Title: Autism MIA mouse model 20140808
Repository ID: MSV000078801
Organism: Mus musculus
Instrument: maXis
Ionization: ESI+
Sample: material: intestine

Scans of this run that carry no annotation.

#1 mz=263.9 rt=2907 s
172.9, 0.337; 174.1, 0.325; 185.2, 0.337; 191.4, 0.331; 193.9, 0.394; 199.0, 0.413; 201.9, 0.331; 205.0, 0.319; 207.9, 0.337; 218.9, 0.394; 221.9, 0.406; 229.0, 0.319; 230.9, 0.331; 244.9, 1.000; 245.4, 0.325; 256.9, 0.369; 261.9, 0.488; 263.9, 0.306

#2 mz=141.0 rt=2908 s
69.6, 0.054; 85.8, 0.054; 89.5, 0.357; 98.0, 0.170; 98.5, 0.375; 102.0, 0.393; 107.0, 0.411; 115.0, 0.455; 119.0, 0.188; 120.0, 0.491; 125.0, 0.428; 125.0, 0.455; 132.0, 0.402; 141.0, 1.000

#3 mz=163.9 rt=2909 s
111.5, 0.482; 116.0, 0.527; 117.0, 0.428; 118.0, 0.491; 122.0, 0.420; 125.0, 0.581; 126.0, 0.402; 132.5, 0.500; 134.0, 1.000; 134.9, 0.464; 140.0, 0.357; 144.0, 0.527; 145.5, 0.375; 148.6, 0.491; 149.9, 0.411; 152.5, 0.536; 158.0, 0.348; 162.0, 0.482

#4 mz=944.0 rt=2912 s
129.1, 0.295; 276.0, 0.302; 288.1, 0.333; 320.2, 0.264; 596.4, 0.473; 616.3, 0.434; 626.8, 0.341; 649.5, 0.310; 667.8, 0.333; 722.6, 0.279; 744.7, 0.419; 747.6, 0.248; 750.5, 0.357; 766.7, 0.326; 774.2, 0.364; 858.3, 0.295; 944.0, 1.000; 944.1, 0.256

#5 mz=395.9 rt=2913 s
183.6, 0.479; 267.5, 0.632; 291.9, 0.461; 293.9, 0.470; 297.9, 0.436; 326.4, 0.427; 330.4, 0.436; 334.9, 0.513; 344.9, 0.436; 353.9, 0.521; 354.9, 0.470; 355.1, 0.479; 357.9, 0.470; 366.0, 0.615; 375.4, 0.436; 377.9, 1.000; 378.9, 0.521; 393.2, 0.436

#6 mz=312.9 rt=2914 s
191.9, 0.332; 226.7, 0.292; 240.0, 0.342; 240.9, 0.292; 243.9, 0.272; 251.9, 0.317; 252.9, 0.272; 258.9, 0.287; 276.9, 1.000; 279.1, 0.282; 281.7, 0.297; 288.9, 0.396; 290.9, 0.322; 294.9, 0.965; 295.9, 0.361; 303.0, 0.307; 304.9, 0.352; 312.9, 0.450

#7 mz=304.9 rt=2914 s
162.0, 0.462; 219.5, 0.420; 243.9, 0.487; 244.9, 0.487; 245.9, 0.613; 248.9, 0.840; 250.9, 0.487; 260.9, 0.605; 263.9, 1.000; 268.6, 0.428; 268.9, 0.428; 269.9, 0.521; 271.6, 0.428; 271.9, 0.420; 272.9, 0.437; 277.9, 0.471; 282.8, 0.420; 295.6, 0.487

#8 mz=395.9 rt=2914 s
237.1, 0.411; 268.3, 0.419; 275.5, 0.442; 281.8, 0.411; 285.5, 0.465; 301.9, 0.372; 304.9, 0.512; 316.4, 0.411; 318.9, 0.403; 320.9, 0.388; 336.9, 0.372; 340.2, 0.395; 345.9, 0.411; 349.9, 0.395; 352.9, 0.364; 354.9, 1.000; 369.4, 0.411; 377.9, 0.667

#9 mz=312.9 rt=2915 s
257.9, 0.269; 258.9, 0.452; 259.9, 0.279; 266.9, 0.284; 269.9, 0.274; 269.9, 0.274; 271.4, 0.300; 274.9, 0.274; 276.9, 0.315; 277.9, 0.259; 280.4, 0.264; 282.9, 0.274; 291.9, 0.294; 294.9, 0.833; 295.9, 0.381; 297.9, 0.325; 304.4, 0.259; 312.9, 1.000

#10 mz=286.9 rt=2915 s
134.5, 0.351; 161.9, 0.292; 208.9, 0.311; 215.9, 0.318; 218.9, 0.404; 220.9, 0.344; 223.6, 0.305; 244.9, 1.000; 246.9, 0.318; 248.9, 0.364; 257.4, 0.311; 257.9, 0.377; 261.6, 0.358; 261.9, 0.311; 262.9, 0.470; 263.9, 0.371; 266.4, 0.371; 283.5, 0.371

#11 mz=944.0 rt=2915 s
108.0, 0.396; 108.4, 0.172; 186.6, 0.526; 692.0, 0.052; 774.3, 0.431; 814.7, 0.276; 843.6, 0.138; 845.6, 0.241; 856.6, 0.388; 875.6, 0.190; 889.0, 0.431; 906.6, 0.267; 944.0, 1.000; 944.1, 0.164

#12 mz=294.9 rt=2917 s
185.9, 0.520; 194.9, 0.424; 196.9, 0.488; 209.9, 0.440; 214.9, 0.536; 215.9, 0.440; 218.9, 0.440; 234.9, 0.368; 234.9, 0.408; 238.9, 0.392; 253.9, 0.424; 254.9, 0.384; 264.9, 0.368; 268.6, 0.472; 269.9, 1.000; 271.6, 0.424; 276.9, 0.504; 282.4, 0.392

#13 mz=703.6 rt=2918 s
135.0, 0.183; 171.5, 0.199; 184.1, 1.000; 185.1, 0.172; 519.4, 0.199; 548.8, 0.237; 577.3, 0.215; 584.8, 0.145; 593.7, 0.226; 613.7, 0.269; 620.7, 0.188; 635.0, 0.274; 644.2, 0.215; 644.6, 0.161; 646.7, 0.151; 662.4, 0.172; 665.7, 0.151; 703.6, 0.371

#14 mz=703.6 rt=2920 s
126.5, 0.393; 184.1, 1.000; 186.1, 0.355; 490.7, 0.267; 518.8, 0.289; 566.8, 0.289; 566.9, 0.259; 586.8, 0.319; 601.7, 0.326; 604.3, 0.333; 606.8, 0.319; 607.7, 0.281; 611.2, 0.259; 641.7, 0.289; 653.9, 0.326; 661.6, 0.378; 683.7, 0.326; 703.6, 0.763

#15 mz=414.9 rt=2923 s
294.8, 0.528; 311.8, 0.464; 327.0, 0.560; 332.9, 0.416; 337.2, 0.456; 340.9, 0.424; 343.2, 0.416; 350.9, 1.000; 354.9, 0.416; 362.4, 0.472; 367.9, 0.440; 371.3, 0.648; 372.8, 0.432; 376.9, 0.456; 381.2, 0.464; 386.5, 0.448; 393.9, 0.448; 414.7, 0.520

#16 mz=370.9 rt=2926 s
148.1, 0.277; 175.8, 0.297; 186.9, 0.297; 225.9, 0.318; 233.2, 0.277; 293.5, 0.359; 299.9, 0.318; 308.9, 0.282; 311.3, 0.272; 313.9, 0.328; 314.8, 0.282; 321.9, 0.287; 329.9, 0.282; 330.2, 0.318; 336.4, 0.318; 336.9, 0.292; 342.2, 0.292; 354.9, 1.000

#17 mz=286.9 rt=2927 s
150.5, 0.537; 173.1, 0.406; 195.5, 0.431; 215.9, 0.593; 228.9, 0.528; 232.9, 0.471; 235.0, 0.577; 243.5, 0.439; 243.9, 0.528; 244.9, 1.000; 245.9, 0.439; 252.9, 0.455; 253.9, 0.415; 264.9, 0.423; 269.0, 0.447; 269.0, 0.423; 270.4, 0.415; 273.3, 0.480

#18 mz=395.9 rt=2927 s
290.9, 0.442; 318.8, 0.347; 326.9, 0.374; 329.4, 0.354; 329.9, 0.347; 330.4, 0.415; 334.9, 0.408; 337.6, 0.361; 341.9, 0.354; 346.9, 0.408; 354.9, 0.497; 356.9, 0.395; 358.3, 0.347; 358.9, 0.422; 360.9, 0.395; 377.9, 1.000; 388.9, 0.381; 395.9, 0.564

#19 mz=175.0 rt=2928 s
75.7, 0.420; 107.0, 0.664; 116.0, 0.443; 121.0, 0.412; 130.0, 0.466; 139.0, 0.740; 146.5, 0.412; 151.0, 0.588; 153.0, 0.527; 157.0, 1.000; 158.0, 0.603; 158.5, 0.427; 159.5, 0.435; 163.0, 0.420; 164.0, 0.443; 164.5, 0.450; 173.0, 0.435; 175.0, 0.786

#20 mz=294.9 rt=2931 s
136.9, 0.491; 158.9, 0.877; 208.9, 0.798; 214.9, 0.991; 215.9, 0.456; 224.9, 0.526; 237.4, 0.544; 241.9, 0.588; 242.4, 0.562; 253.4, 0.500; 254.4, 0.500; 259.1, 0.474; 260.9, 1.000; 272.9, 0.518; 273.1, 0.474; 276.9, 0.781; 279.9, 0.544; 287.9, 0.474

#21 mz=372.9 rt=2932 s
220.5, 0.402; 266.9, 0.417; 276.0, 0.424; 290.9, 0.386; 308.4, 0.432; 314.9, 0.432; 315.9, 0.402; 318.9, 0.424; 321.9, 0.439; 327.5, 0.439; 331.1, 0.455; 331.4, 0.447; 334.9, 0.394; 336.9, 0.811; 349.9, 0.500; 354.9, 1.000; 371.3, 0.485; 372.9, 0.614

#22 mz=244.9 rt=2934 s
136.9, 0.532; 161.0, 0.523; 171.1, 0.459; 190.9, 0.596; 194.4, 0.523; 198.2, 0.587; 200.9, 0.440; 204.9, 0.542; 215.0, 0.523; 216.0, 0.495; 221.9, 0.495; 222.9, 0.532; 223.5, 0.486; 223.9, 0.523; 231.9, 0.495; 233.5, 0.542; 234.9, 0.615; 239.9, 1.000

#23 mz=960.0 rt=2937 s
735.6, 0.155; 759.7, 0.130; 798.0, 0.134; 819.7, 0.112; 840.6, 0.159; 858.6, 0.097; 859.1, 0.126; 864.6, 0.126; 867.1, 0.079; 880.1, 0.108; 882.6, 0.130; 920.5, 0.101; 940.5, 0.134; 945.6, 0.087; 954.7, 0.087; 957.6, 0.087; 960.0, 1.000; 960.1, 0.105

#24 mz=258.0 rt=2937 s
64.6, 0.357; 64.9, 0.338; 146.2, 0.338; 155.9, 0.442; 182.0, 0.344; 182.9, 0.351; 193.9, 0.344; 198.9, 0.539; 200.9, 0.325; 209.0, 0.351; 210.9, 0.351; 214.9, 0.377; 216.9, 0.487; 235.0, 1.000; 237.9, 0.396; 241.9, 0.351; 246.4, 0.364; 252.9, 0.357

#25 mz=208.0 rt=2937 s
105.0, 0.325; 137.0, 0.319; 153.0, 0.750; 157.9, 0.550; 161.9, 0.363; 167.0, 0.875; 171.0, 0.363; 175.0, 0.600; 175.1, 0.425; 175.4, 0.406; 176.0, 0.788; 176.4, 0.387; 177.0, 0.369; 183.0, 0.331; 185.0, 1.000; 185.0, 0.356; 188.0, 0.319; 193.5, 0.331

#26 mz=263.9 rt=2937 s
185.4, 0.458; 203.9, 0.483; 209.9, 0.400; 217.9, 0.400; 219.9, 0.558; 222.9, 0.483; 226.9, 1.000; 229.9, 0.533; 231.4, 0.500; 231.9, 0.392; 235.0, 0.467; 235.9, 0.442; 237.0, 0.442; 244.9, 0.625; 247.9, 0.417; 248.9, 0.467; 253.9, 0.383; 261.0, 0.492

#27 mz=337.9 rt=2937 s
139.7, 0.375; 184.1, 0.368; 258.9, 1.000; 261.4, 0.322; 268.9, 0.368; 276.9, 0.533; 282.4, 0.395; 290.9, 0.368; 294.9, 0.382; 295.6, 0.349; 297.9, 0.349; 299.9, 0.434; 300.9, 0.342; 312.9, 0.546; 314.9, 0.329; 326.9, 0.342; 335.9, 0.460; 338.2, 0.316

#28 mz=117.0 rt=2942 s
46.1, 0.923; 116.9, 1.000

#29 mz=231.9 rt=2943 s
102.0, 0.569; 131.0, 0.457; 142.4, 0.543; 158.9, 0.509; 167.0, 0.448; 174.0, 0.500; 176.0, 0.431; 182.5, 0.535; 184.1, 0.526; 187.9, 0.422; 192.4, 0.604; 198.9, 0.440; 198.9, 1.000; 211.0, 0.543; 219.9, 0.474; 221.9, 0.535; 222.4, 0.517; 226.4, 0.552

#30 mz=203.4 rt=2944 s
101.0, 0.481; 139.0, 0.706; 154.4, 0.450; 161.1, 0.481; 161.5, 0.496; 161.6, 0.558; 163.9, 0.426; 164.0, 0.457; 166.9, 0.403; 170.8, 0.388; 175.0, 0.442; 179.5, 0.527; 180.1, 0.411; 185.0, 1.000; 185.0, 0.395; 189.0, 0.504; 192.5, 0.411; 199.2, 0.434

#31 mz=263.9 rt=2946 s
105.5, 0.415; 135.7, 0.363; 153.0, 0.341; 178.9, 0.341; 179.1, 0.437; 198.4, 0.415; 207.1, 0.400; 218.4, 0.452; 223.0, 0.363; 224.4, 0.430; 225.9, 0.355; 228.9, 0.452; 232.4, 0.385; 239.9, 0.355; 244.9, 1.000; 247.2, 0.363; 255.1, 0.452; 263.9, 0.504

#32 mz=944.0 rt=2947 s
587.3, 0.292; 640.8, 0.230; 758.1, 0.372; 761.2, 0.354; 762.6, 0.283; 772.7, 0.283; 774.7, 0.389; 778.1, 0.292; 796.5, 0.239; 797.0, 0.531; 806.6, 0.549; 808.1, 0.389; 833.1, 0.257; 885.0, 0.381; 940.7, 0.274; 944.0, 1.000; 944.1, 0.451; 944.2, 0.150

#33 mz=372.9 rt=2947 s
201.9, 0.379; 267.9, 0.339; 308.9, 0.363; 321.0, 0.436; 331.9, 0.355; 334.4, 0.403; 335.9, 0.363; 335.9, 0.371; 336.9, 0.484; 341.4, 0.363; 342.4, 0.387; 348.0, 0.395; 354.9, 1.000; 356.9, 0.363; 358.9, 0.347; 359.4, 0.395; 361.4, 0.484; 371.3, 0.669

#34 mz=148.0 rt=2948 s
47.4, 0.273; 59.2, 0.231; 59.6, 0.042; 99.0, 0.308; 105.9, 0.217; 113.0, 0.252; 118.0, 0.322; 124.0, 0.210; 124.0, 0.070; 130.0, 1.000; 134.0, 0.629; 143.0, 0.217; 145.0, 0.427; 145.5, 0.343; 146.1, 0.273; 148.0, 0.364

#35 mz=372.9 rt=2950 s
143.6, 0.371; 162.1, 0.336; 258.9, 0.420; 280.9, 0.406; 300.4, 0.371; 302.8, 0.420; 313.5, 0.427; 314.9, 0.357; 317.9, 0.434; 321.4, 0.427; 328.1, 0.455; 337.9, 0.350; 340.9, 0.420; 350.4, 0.399; 353.4, 0.364; 354.9, 1.000; 356.9, 0.510; 371.3, 0.573

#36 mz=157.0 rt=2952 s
98.0, 0.121; 107.0, 0.134; 107.0, 0.354; 116.0, 0.276; 116.5, 0.085; 116.9, 0.090; 117.0, 0.123; 125.0, 0.365; 126.0, 0.169; 128.0, 0.086; 132.1, 0.086; 134.0, 1.000; 134.5, 0.139; 134.9, 0.145; 135.0, 0.214; 143.0, 0.403; 144.0, 0.110; 155.0, 0.085

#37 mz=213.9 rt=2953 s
125.0, 0.435; 126.0, 0.349; 134.0, 1.000; 136.9, 0.282; 158.0, 0.268; 160.9, 0.273; 163.0, 0.244; 175.0, 0.268; 179.9, 0.273; 182.9, 0.249; 183.9, 0.278; 184.4, 0.282; 190.6, 0.254; 191.9, 0.249; 198.0, 0.297; 200.9, 0.239; 203.0, 0.273; 210.9, 0.292

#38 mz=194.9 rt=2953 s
69.9, 0.421; 76.7, 0.358; 111.0, 0.321; 126.0, 0.384; 132.5, 0.371; 136.9, 0.277; 139.0, 1.000; 152.1, 0.346; 156.0, 0.377; 157.0, 0.365; 161.0, 0.314; 169.9, 0.289; 171.0, 0.333; 175.0, 0.874; 176.9, 0.302; 183.5, 0.321; 192.1, 0.314; 194.9, 0.327

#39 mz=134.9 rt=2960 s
77.4, 0.327; 87.5, 0.476; 89.5, 0.421; 98.0, 0.103; 107.0, 0.448; 114.5, 0.402; 116.0, 0.402; 116.8, 0.131; 116.9, 0.589; 122.0, 0.393; 125.0, 1.000; 125.5, 0.150; 125.9, 0.346; 127.0, 0.430; 134.9, 0.402

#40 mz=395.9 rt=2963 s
82.5, 0.384; 257.6, 0.384; 294.4, 0.589; 326.9, 0.509; 336.9, 0.455; 337.9, 0.402; 341.9, 0.420; 349.0, 0.384; 352.5, 0.491; 354.9, 1.000; 356.8, 0.384; 357.4, 0.411; 359.9, 0.473; 363.3, 0.428; 376.4, 0.500; 377.9, 0.393; 392.9, 0.509; 395.9, 0.384

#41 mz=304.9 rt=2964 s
177.9, 0.318; 209.9, 0.338; 241.4, 0.318; 245.9, 0.883; 251.9, 0.325; 261.9, 0.390; 263.9, 1.000; 264.9, 0.396; 267.4, 0.377; 269.0, 0.370; 272.9, 0.338; 273.0, 0.325; 275.4, 0.370; 281.9, 0.318; 282.9, 0.325; 284.9, 0.409; 285.0, 0.318; 291.9, 0.338

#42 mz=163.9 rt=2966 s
73.0, 0.433; 98.0, 0.433; 107.5, 0.475; 116.0, 0.500; 116.0, 0.708; 116.5, 0.425; 122.0, 0.542; 125.0, 0.392; 126.0, 0.442; 127.0, 0.517; 132.5, 0.617; 134.0, 0.825; 134.5, 0.392; 140.0, 0.525; 141.0, 0.483; 143.0, 1.000; 146.0, 0.475; 153.0, 0.467

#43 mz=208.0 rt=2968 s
131.0, 0.396; 131.5, 0.396; 146.9, 0.396; 148.9, 0.358; 149.4, 0.366; 149.5, 0.418; 152.5, 0.358; 153.6, 0.425; 166.0, 0.418; 174.0, 0.485; 175.9, 0.403; 185.0, 1.000; 185.0, 0.463; 185.9, 0.425; 193.0, 0.478; 194.0, 0.507; 194.5, 0.410; 195.0, 0.455

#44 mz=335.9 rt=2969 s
157.0, 0.345; 272.9, 0.374; 278.9, 0.338; 282.9, 0.324; 290.9, 0.374; 299.4, 0.309; 299.9, 0.655; 300.9, 0.503; 303.4, 0.367; 308.9, 0.353; 312.0, 0.360; 312.9, 1.000; 313.9, 0.331; 314.9, 0.309; 316.9, 0.331; 317.9, 0.374; 321.4, 0.345; 324.8, 0.432

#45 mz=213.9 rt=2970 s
116.0, 0.481; 117.0, 0.434; 125.0, 0.512; 125.9, 0.473; 126.0, 0.768; 134.0, 1.000; 134.5, 0.442; 143.0, 0.884; 171.5, 0.457; 173.0, 0.806; 174.0, 0.411; 175.1, 0.395; 184.0, 0.496; 193.9, 0.457; 203.9, 0.411; 207.5, 0.426; 211.0, 0.512; 214.1, 0.520

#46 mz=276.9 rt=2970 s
116.9, 0.291; 154.6, 0.335; 198.9, 0.835; 206.9, 0.262; 212.0, 0.272; 213.9, 0.427; 216.9, 0.927; 235.0, 1.000; 237.0, 0.281; 242.9, 0.617; 242.9, 0.350; 244.4, 0.262; 245.6, 0.262; 252.9, 0.315; 253.0, 0.432; 254.9, 0.340; 258.0, 0.762; 259.0, 0.267

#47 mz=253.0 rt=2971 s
56.9, 0.175; 151.3, 0.166; 168.9, 0.308; 194.0, 0.169; 194.9, 0.172; 198.9, 0.809; 204.4, 0.188; 216.9, 0.422; 217.9, 0.244; 218.4, 0.185; 222.0, 0.175; 227.5, 0.169; 230.0, 0.182; 232.5, 0.188; 235.0, 1.000; 235.0, 0.166; 236.0, 0.295; 253.0, 0.422

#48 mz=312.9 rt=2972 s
131.0, 0.395; 207.9, 0.411; 232.9, 0.473; 250.9, 0.411; 256.6, 0.481; 258.9, 0.364; 262.9, 0.364; 274.4, 0.450; 276.9, 0.628; 277.9, 0.372; 278.9, 0.380; 287.9, 0.434; 288.9, 0.411; 294.4, 0.558; 294.9, 1.000; 299.9, 0.450; 300.4, 0.395; 301.9, 0.364

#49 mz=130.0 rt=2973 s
62.7, 0.934; 89.5, 0.507; 93.9, 0.733; 97.5, 0.920; 106.5, 1.000; 111.0, 0.614; 116.9, 0.693; 119.0, 0.587

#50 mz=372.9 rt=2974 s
129.5, 0.274; 152.7, 0.268; 153.0, 0.418; 226.9, 0.288; 228.9, 0.274; 254.9, 0.307; 256.4, 0.294; 302.3, 0.386; 305.3, 0.392; 337.4, 0.392; 338.0, 0.366; 354.9, 1.000; 354.9, 0.307; 355.9, 0.301; 356.9, 0.288; 362.4, 0.366; 372.8, 0.274; 372.9, 0.477

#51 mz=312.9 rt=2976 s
256.2, 0.516; 258.9, 0.400; 260.9, 0.492; 265.0, 0.408; 271.9, 0.454; 271.9, 0.385; 276.9, 1.000; 282.9, 0.500; 286.9, 0.408; 289.7, 0.377; 290.9, 0.392; 292.9, 0.392; 293.2, 0.392; 293.9, 0.431; 294.9, 0.392; 296.9, 0.392; 299.9, 0.377; 312.9, 0.546

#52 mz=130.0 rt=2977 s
49.7, 0.661; 59.6, 0.813; 85.1, 0.780; 99.5, 0.271; 110.7, 0.525; 115.5, 0.746; 116.9, 0.848; 118.0, 1.000; 118.9, 0.288; 127.0, 0.695

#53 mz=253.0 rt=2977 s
159.9, 0.256; 160.9, 0.248; 191.9, 0.199; 195.9, 0.271; 198.9, 0.353; 204.4, 0.195; 210.5, 0.218; 211.9, 0.229; 215.4, 0.233; 216.9, 0.819; 217.0, 0.195; 221.9, 0.199; 234.9, 1.000; 239.9, 0.214; 240.4, 0.207; 242.9, 0.214; 246.4, 0.195; 253.0, 0.380

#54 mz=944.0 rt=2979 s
138.6, 0.174; 817.3, 0.391; 831.2, 0.254; 831.8, 0.217; 833.3, 0.138; 834.4, 0.239; 836.6, 0.239; 842.6, 0.152; 844.1, 0.261; 851.2, 0.254; 873.1, 0.268; 898.3, 0.188; 898.6, 0.225; 925.6, 0.304; 926.9, 0.167; 944.0, 1.000; 944.1, 0.130; 944.1, 0.254

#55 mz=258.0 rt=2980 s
131.8, 0.450; 175.9, 0.417; 198.4, 0.392; 202.9, 0.483; 212.4, 0.475; 218.9, 0.575; 219.9, 0.542; 221.4, 0.400; 234.9, 1.000; 235.0, 0.742; 238.9, 0.458; 240.0, 0.492; 248.4, 0.500; 252.9, 0.467; 253.0, 0.400; 254.0, 0.517; 255.0, 0.483; 258.0, 0.442

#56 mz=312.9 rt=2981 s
157.9, 0.484; 194.9, 0.492; 248.9, 0.484; 254.4, 0.403; 258.9, 0.613; 260.0, 0.411; 261.0, 0.419; 263.9, 0.444; 266.9, 0.411; 274.4, 0.444; 276.9, 0.669; 277.9, 0.476; 281.9, 0.476; 290.9, 0.419; 291.9, 0.564; 294.9, 1.000; 297.9, 0.492; 299.9, 0.791

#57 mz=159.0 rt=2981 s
47.7, 0.225; 98.5, 0.229; 100.9, 0.211; 107.0, 0.234; 116.0, 0.408; 121.9, 0.225; 125.0, 0.761; 129.0, 0.248; 132.0, 0.289; 134.0, 1.000; 134.5, 0.477; 135.0, 0.229; 135.5, 0.225; 136.0, 0.257; 136.5, 0.261; 143.0, 0.395; 144.0, 0.229; 146.0, 0.239

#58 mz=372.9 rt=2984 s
135.0, 0.370; 193.9, 0.378; 267.9, 0.319; 298.9, 0.348; 302.4, 0.437; 307.4, 0.385; 311.9, 0.489; 322.9, 0.385; 329.9, 0.400; 337.9, 0.459; 339.9, 0.319; 341.4, 0.333; 342.9, 0.385; 350.9, 0.355; 354.9, 1.000; 356.9, 0.422; 361.4, 0.363; 362.4, 0.341

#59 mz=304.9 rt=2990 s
68.6, 0.299; 161.9, 0.215; 227.9, 0.729; 229.4, 0.262; 233.9, 0.215; 237.9, 0.243; 239.9, 0.252; 245.9, 0.509; 245.9, 0.238; 246.9, 0.215; 247.9, 0.238; 248.9, 0.266; 251.4, 0.248; 260.9, 0.336; 261.9, 0.411; 263.9, 1.000; 265.9, 0.229; 281.9, 0.215

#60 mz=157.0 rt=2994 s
98.0, 0.189; 107.0, 0.220; 118.4, 0.239; 124.7, 0.174; 125.0, 0.228; 125.0, 0.208; 133.9, 0.208; 134.0, 0.587; 134.5, 0.232; 136.5, 0.205; 140.0, 0.158; 143.0, 0.193; 143.0, 1.000; 145.5, 0.189; 146.5, 0.162; 147.5, 0.185; 153.0, 0.220; 155.2, 0.178

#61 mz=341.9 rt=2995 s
110.9, 0.046; 244.9, 0.198; 256.9, 0.298; 261.9, 0.336; 272.4, 0.351; 290.9, 0.511; 290.9, 0.321; 293.9, 0.321; 299.9, 1.000; 305.4, 0.321; 321.0, 0.374; 323.9, 0.221

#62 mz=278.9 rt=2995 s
48.6, 0.514; 100.0, 0.523; 112.9, 0.514; 121.1, 0.449; 180.9, 0.761; 182.0, 0.679; 185.9, 0.459; 196.9, 0.413; 198.9, 0.431; 199.0, 1.000; 213.9, 0.413; 216.9, 0.413; 220.9, 0.422; 236.0, 0.413; 236.0, 0.468; 236.9, 0.688; 239.4, 0.422; 275.9, 0.413

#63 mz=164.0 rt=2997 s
64.8, 0.400; 70.6, 0.044; 99.7, 0.089; 107.0, 0.459; 116.0, 0.467; 117.0, 0.089; 123.0, 0.252; 125.0, 0.496; 132.7, 0.119; 134.0, 1.000; 134.5, 0.326; 137.9, 0.400; 143.0, 0.933; 143.5, 0.096; 147.4, 0.237; 149.1, 0.311; 154.5, 0.355
